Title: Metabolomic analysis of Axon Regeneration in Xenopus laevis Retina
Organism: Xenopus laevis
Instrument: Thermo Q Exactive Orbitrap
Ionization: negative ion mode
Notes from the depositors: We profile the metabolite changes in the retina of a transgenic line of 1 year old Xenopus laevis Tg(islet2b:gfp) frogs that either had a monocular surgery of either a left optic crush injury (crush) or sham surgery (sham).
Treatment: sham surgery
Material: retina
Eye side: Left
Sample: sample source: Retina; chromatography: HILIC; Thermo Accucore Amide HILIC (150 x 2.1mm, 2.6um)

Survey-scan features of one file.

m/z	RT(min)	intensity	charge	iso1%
265.1482	2.02	1.2e4	-	-
167.9005	2.02	1.2e4	-	-
161.8647	2.02	1.2e4	-	-
484.2646	2.02	1.1e4	-	-
161.0716	2.02	1.1e4	-	-
123.9104	2.02	1.1e4	-	-
227.1303	2.02	1.1e4	-	-
136.8640	2.02	1.0e4	-	-
216.8770	2.02	1.0e4	-	-
340.2369	2.02	9.9e3	-	-
240.8556	2.02	9.6e3	-	-
113.0017	2.02	9.6e3	-	-
156.8719	2.02	9.6e3	-	-
332.1233	2.02	8.9e3	-	-
222.8113	2.02	8.9e3	-	-
121.0286	2.02	8.8e3	-	-
339.2002	2.02	8.4e3	-	-
139.0011	2.03	3.6e5	1	3
164.0042	2.03	1.8e5	-	-
191.0002	2.03	1.3e5	-	-
105.9594	2.03	1.1e5	-	-
135.9702	2.03	1.1e5	-	-
138.0048	2.03	8.6e4	-	-
166.8326	2.03	5.7e4	-	-
594.3228	2.03	5.2e4	1	32
163.8388	2.03	4.9e4	-	-
172.0779	2.03	3.6e4	-	-
218.8171	2.03	2.9e4	-	-
121.0034	2.03	2.7e4	-	-
220.8142	2.03	2.6e4	-	-
298.9433	2.03	2.5e4	-	-
158.0716	2.03	2.0e4	-	-
258.0469	2.03	2.0e4	-	-
173.1078	2.03	1.9e4	-	-
138.0188	2.03	1.5e4	-	-
224.0773	2.03	1.4e4	-	-
144.0560	2.03	1.2e4	-	-
387.0783	2.03	1.2e4	-	-
243.7553	2.03	1.2e4	-	-
498.2803	2.03	1.1e4	-	-
170.0715	2.03	1.1e4	-	-
228.7987	2.03	9.7e3	-	-
116.0245	2.03	8.5e3	-	-
172.0912	2.05	2.6e5	1	7
172.0905	2.05	1.3e5	1	15
172.0923	2.05	8.3e4	-	-
128.9587	2.05	7.3e4	-	-
102.9558	2.05	6.6e4	-	-
172.0272	2.05	4.8e4	-	-
82.9530	2.05	3.3e4	-	-
92.9270	2.05	3.2e4	-	-
135.0191	2.05	2.9e4	-	-
89.0233	2.05	2.4e4	-	-
104.9529	2.05	2.3e4	-	-
165.0186	2.05	1.5e4	-	-
117.0197	2.05	1.5e4	-	-
170.9436	2.05	1.4e4	-	-
75.0075	2.05	1.4e4	-	-
84.9500	2.05	1.3e4	-	-
180.8758	2.05	1.3e4	-	-
178.9037	2.05	1.1e4	-	-
197.8895	2.05	1.1e4	-	-
215.8923	2.05	1.0e4	-	-
329.1318	2.05	1.0e4	-	-
173.3591	2.05	9.6e3	-	-
232.0745	2.05	8.9e3	-	-
469.7132	2.05	8.7e3	-	-
188.1099	2.05	8.5e3	-	-
87.7247	2.07	1.1e4	-	-
144.9910	2.09	5.5e4	1	4
128.9320	2.09	1.4e4	-	-
391.1894	2.10	4.4e5	1	20
92.0059	2.10	4.4e5	-	-
255.8223	2.10	3.2e5	-	-
257.8194	2.10	3.0e5	-	-
345.1838	2.10	2.9e5	-	-
381.1605	2.10	2.6e5	1	19
193.8152	2.10	2.1e5	-	-
157.8703	2.10	1.9e5	-	-
82.9707	2.10	1.8e5	-	-
178.8799	2.10	1.7e5	-	-
421.2271	2.10	1.6e5	-	-
260.1407	2.10	1.5e5	1	14
191.0000	2.10	1.5e5	1	4
232.1090	2.10	1.4e5	1	16
205.8394	2.10	1.3e5	-	-
207.8364	2.10	1.2e5	-	-
246.1248	2.10	1.2e5	1	13
386.0751	2.10	1.1e5	-	-
259.8165	2.10	1.1e5	-	-
231.0709	2.10	1.0e5	-	-
105.9593	2.10	9.4e4	-	-
160.8429	2.10	9.2e4	-	-
138.0047	2.10	9.0e4	-	-
264.1357	2.10	8.4e4	1	17
180.9725	2.10	8.2e4	-	-
180.8780	2.10	8.0e4	-	-
172.8672	2.10	7.7e4	-	-
142.8957	2.10	6.5e4	-	-
328.1284	2.10	6.4e4	-	-
